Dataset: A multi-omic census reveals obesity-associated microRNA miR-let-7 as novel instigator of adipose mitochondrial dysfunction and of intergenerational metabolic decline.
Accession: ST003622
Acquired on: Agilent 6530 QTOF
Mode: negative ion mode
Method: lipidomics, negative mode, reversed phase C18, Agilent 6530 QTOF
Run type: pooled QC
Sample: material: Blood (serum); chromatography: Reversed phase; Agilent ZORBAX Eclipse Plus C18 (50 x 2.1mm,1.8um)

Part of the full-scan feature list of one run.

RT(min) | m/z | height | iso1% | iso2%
0.84 | 962.026 | 3.6e3 | - | -
0.86 | 719.459 | 2.1e4 | 40 | 12
0.86 | 1062.018 | 1.7e4 | 30 | 8
0.86 | 996.014 | 4.0e3 | - | -
0.86 | 963.007 | 3.1e3 | - | -
0.87 | 980.018 | 1.1e7 | 24 | 4
0.87 | 980.260 | 1.0e6 | 20 | -
0.87 | 1033.988 | 2.5e5 | 21 | 4
0.87 | 955.972 | 1.5e5 | 20 | 34
0.87 | 983.013 | 1.0e5 | 15 | 3
0.87 | 805.987 | 7.5e4 | 15 | 2
0.87 | 966.001 | 5.8e4 | 21 | 4
0.87 | 981.624 | 1.3e4 | - | -
0.87 | 1079.976 | 1.1e4 | 39 | 14
0.87 | 1040.038 | 6.7e3 | 27 | 17
0.87 | 978.978 | 6.3e3 | - | -
0.87 | 994.029 | 4.9e3 | - | -
0.88 | 1010.026 | 1.3e4 | 27 | -
0.88 | 695.414 | 9.0e3 | 39 | 40
0.89 | 171.142 | 1.5e4 | - | -
0.90 | 675.431 | 1.8e4 | 41 | 11
0.90 | 576.332 | 6.8e3 | 37 | -
0.90 | 253.146 | 4.7e3 | - | -
0.90 | 600.335 | 3.7e3 | - | -
0.91 | 195.142 | 3.4e3 | - | -
0.91 | 651.388 | 8.9e3 | 38 | 39
0.91 | 174.005 | 3.4e3 | - | -
0.92 | 552.332 | 3.2e4 | 29 | -
0.93 | 143.995 | 7.0e3 | - | -
0.93 | 61.992 | 3.6e3 | - | -
0.94 | 463.014 | 6.4e3 | 15 | -
0.94 | 607.361 | 5.4e3 | - | -
0.94 | 225.006 | 4.8e3 | - | -
0.94 | 243.199 | 3.1e3 | - | -
0.95 | 387.029 | 8.9e3 | 13 | -
0.95 | 339.203 | 6.7e3 | 26 | -
0.95 | 225.062 | 3.1e3 | - | -
0.96 | 194.992 | 2.3e4 | 6 | -
0.96 | 631.401 | 1.5e4 | 39 | 12
0.96 | 201.040 | 9.2e3 | - | -
0.96 | 554.320 | 4.1e3 | - | -
0.97 | 89.028 | 7.8e3 | - | -
0.97 | 540.330 | 4.2e3 | 40 | -
0.97 | 529.327 | 3.6e3 | 39 | -
0.97 | 101.004 | 3.2e3 | - | -
0.98 | 181.075 | 4.5e3 | - | -
0.98 | 179.059 | 3.5e3 | - | -
1.00 | 171.031 | 3.6e4 | - | -
1.00 | 127.004 | 1.0e4 | - | -
1.00 | 297.247 | 6.5e3 | 22 | -
1.00 | 218.936 | 3.9e3 | - | -
1.00 | 379.248 | 3.1e3 | 28 | -
1.01 | 237.152 | 3.8e3 | - | -
1.02 | 505.263 | 3.1e3 | 42 | -
1.03 | 587.367 | 2.0e4 | 36 | 11
1.03 | 736.337 | 5.7e3 | 37 | -
1.03 | 586.363 | 4.6e3 | - | -
1.04 | 742.355 | 3.6e3 | 38 | -
1.05 | 476.280 | 3.0e4 | 26 | 6
1.05 | 660.351 | 1.8e4 | 36 | 13
1.05 | 558.289 | 3.8e3 | - | -
1.05 | 578.349 | 3.8e5 | 30 | 6
1.05 | 1097.676 | 1.0e4 | 60 | 22
1.05 | 582.288 | 5.8e3 | - | -
1.05 | 504.311 | 5.1e3 | - | -
1.05 | 343.232 | 4.8e3 | - | -
1.05 | 446.206 | 4.6e3 | - | -
1.05 | 216.938 | 4.4e3 | - | -
1.05 | 1145.676 | 4.2e3 | 67 | 30
1.05 | 708.354 | 3.1e3 | - | -
1.06 | 500.285 | 4.5e4 | 31 | 7
1.06 | 1121.677 | 7.6e3 | 61 | 24
1.06 | 606.289 | 4.9e3 | - | -
1.07 | 602.348 | 1.6e5 | 33 | -
1.07 | 626.348 | 5.5e4 | 37 | 10
1.07 | 524.281 | 4.2e4 | 31 | 6
1.07 | 684.351 | 8.2e3 | 40 | -
1.08 | 543.338 | 2.9e4 | 32 | 9
1.08 | 319.228 | 1.9e4 | - | -
1.08 | 401.231 | 9.4e3 | - | -
1.08 | 542.340 | 7.0e3 | - | -
1.10 | 197.158 | 1.3e4 | 15 | -
1.10 | 279.162 | 6.2e3 | - | -
1.10 | 269.216 | 4.9e3 | - | -
1.10 | 250.148 | 4.1e3 | - | -
1.11 | 291.201 | 3.6e3 | - | -
1.13 | 485.288 | 6.3e3 | 27 | -
1.14 | 1287.014 | 3.8e3 | 37 | -
1.15 | 499.311 | 4.5e4 | - | -
1.15 | 498.314 | 1.1e4 | - | -
1.15 | 445.203 | 1.8e4 | - | -
1.15 | 1073.676 | 3.8e3 | 57 | -
1.15 | 305.216 | 3.5e3 | - | -
1.17 | 305.176 | 6.1e3 | - | -
1.17 | 234.980 | 4.2e3 | - | -
1.18 | 223.174 | 2.0e4 | 18 | -
1.18 | 608.323 | 4.4e3 | - | -
1.18 | 614.365 | 3.5e3 | 43 | -
1.19 | 554.350 | 7.7e5 | 29 | 6
1.19 | 1049.678 | 3.3e4 | 56 | 20
1.19 | 480.312 | 1.0e4 | 32 | 8
1.19 | 712.343 | 1.0e4 | 34 | 12
1.19 | 1131.680 | 5.1e3 | 64 | 30
1.19 | 530.307 | 4.7e3 | - | -
1.19 | 1545.006 | 3.9e3 | 79 | 46
1.19 | 232.980 | 3.4e3 | - | -
1.19 | 630.368 | 3.4e3 | - | -
1.19 | 584.352 | 3.1e3 | 42 | -
1.20 | 636.351 | 3.3e4 | 31 | 10
1.20 | 718.358 | 5.2e3 | - | -
1.20 | 301.006 | 3.2e3 | - | -
1.21 | 455.285 | 4.7e4 | 26 | 5
1.21 | 454.288 | 1.2e4 | - | -
1.22 | 1075.692 | 6.3e3 | 58 | 23
1.24 | 586.342 | 3.7e3 | - | -
1.25 | 604.362 | 2.5e4 | 36 | 9
1.25 | 452.281 | 3.8e4 | 25 | -
1.25 | 534.285 | 5.1e3 | 27 | -
1.26 | 235.173 | 4.3e3 | 19 | -
1.29 | 411.259 | 2.4e4 | 24 | -
1.29 | 156.998 | 6.2e3 | - | -
1.29 | 410.262 | 5.8e3 | - | -
1.30 | 513.326 | 3.5e3 | - | -
1.32 | 624.318 | 3.3e3 | 44 | -
1.33 | 199.174 | 2.2e4 | 15 | -
1.33 | 281.177 | 5.7e3 | 17 | -
1.33 | 542.316 | 4.1e3 | - | -
1.34 | 580.364 | 2.4e5 | 31 | 6
1.34 | 662.366 | 1.6e4 | 36 | -
1.34 | 239.063 | 1.2e4 | 21 | -
1.34 | 738.353 | 5.1e3 | 49 | 15
1.34 | 1101.708 | 4.9e3 | 64 | 22
1.35 | 506.327 | 3.6e3 | 40 | -
1.36 | 744.371 | 4.7e3 | 35 | -
1.36 | 299.262 | 3.7e3 | - | -
1.38 | 237.190 | 4.4e4 | 17 | -
1.38 | 489.280 | 1.4e4 | 32 | 7
1.38 | 271.231 | 3.8e3 | - | -
1.38 | 401.195 | 3.4e3 | - | -
1.39 | 319.195 | 9.8e3 | 23 | -
1.39 | 469.299 | 3.1e3 | - | -
1.39 | 498.292 | 3.7e3 | - | -
1.43 | 478.297 | 1.0e4 | 29 | -
1.44 | 540.368 | 3.6e3 | - | -
1.47 | 568.360 | 8.8e3 | 32 | 11
1.50 | 473.285 | 1.3e4 | 33 | -
1.54 | 511.365 | 3.2e3 | - | -
1.54 | 226.193 | 4.6e3 | - | -
1.56 | 606.379 | 4.0e3 | 44 | -
1.61 | 249.189 | 9.1e3 | 18 | -
1.61 | 100.937 | 5.0e3 | - | -
1.63 | 489.280 | 1.3e4 | 35 | 7
1.63 | 307.193 | 5.2e3 | 20 | -
1.65 | 225.189 | 2.7e4 | - | -
1.73 | 341.273 | 3.6e3 | 32 | -
1.77 | 61.992 | 3.1e3 | - | -
1.81 | 355.231 | 3.3e3 | 28 | -
1.83 | 746.385 | 6.2e3 | 43 | -
1.84 | 1105.740 | 8.9e3 | 63 | 25
1.84 | 740.368 | 7.3e3 | 37 | -
1.85 | 582.380 | 3.6e5 | 30 | 6
1.85 | 664.382 | 2.3e4 | 40 | 9
1.85 | 508.343 | 5.0e3 | 35 | -
1.86 | 413.294 | 1.4e4 | 25 | -
1.86 | 225.007 | 3.3e3 | - | -
1.87 | 558.335 | 3.4e3 | - | -
1.89 | 400.149 | 3.2e3 | - | -
1.90 | 251.205 | 7.4e3 | 25 | -
1.96 | 480.312 | 1.8e4 | 30 | 7
1.99 | 499.175 | 4.4e3 | - | -
2.02 | 421.160 | 3.6e3 | - | -
2.05 | 608.395 | 6.5e3 | 38 | 12
2.07 | 239.063 | 5.5e3 | 26 | -
2.08 | 248.964 | 4.9e3 | - | -
2.09 | 473.215 | 3.2e3 | 18 | -
2.10 | 391.210 | 6.0e3 | 29 | -
2.10 | 313.082 | 3.6e3 | - | -
2.11 | 227.205 | 1.1e5 | 16 | 2
2.11 | 309.208 | 2.0e4 | 18 | -
2.27 | 389.293 | 3.8e3 | 34 | -
2.29 | 277.221 | 6.6e4 | 21 | -
2.29 | 359.223 | 9.8e3 | 24 | -
2.34 | 301.220 | 7.6e3 | 32 | -
2.35 | 596.395 | 3.6e3 | 40 | 13
2.41 | 581.231 | 4.2e3 | 32 | -
2.41 | 338.202 | 3.7e3 | 34 | -
2.42 | 411.210 | 5.1e3 | 27 | -
2.42 | 493.212 | 4.9e3 | 32 | -
2.42 | 550.287 | 3.6e3 | - | -
2.43 | 253.221 | 6.5e5 | 17 | -
2.43 | 335.224 | 9.0e4 | 19 | 4
2.43 | 417.226 | 2.6e4 | 24 | 6
2.43 | 529.426 | 7.1e3 | 37 | 11
2.43 | 611.428 | 6.0e3 | 34 | 14
2.43 | 575.216 | 3.7e3 | 27 | -
2.43 | 657.217 | 3.3e3 | 42 | -
2.44 | 465.307 | 1.1e5 | 30 | 10
2.44 | 547.309 | 1.8e4 | 36 | -
2.44 | 499.226 | 9.7e3 | 26 | -
2.45 | 415.309 | 1.4e4 | 25 | -
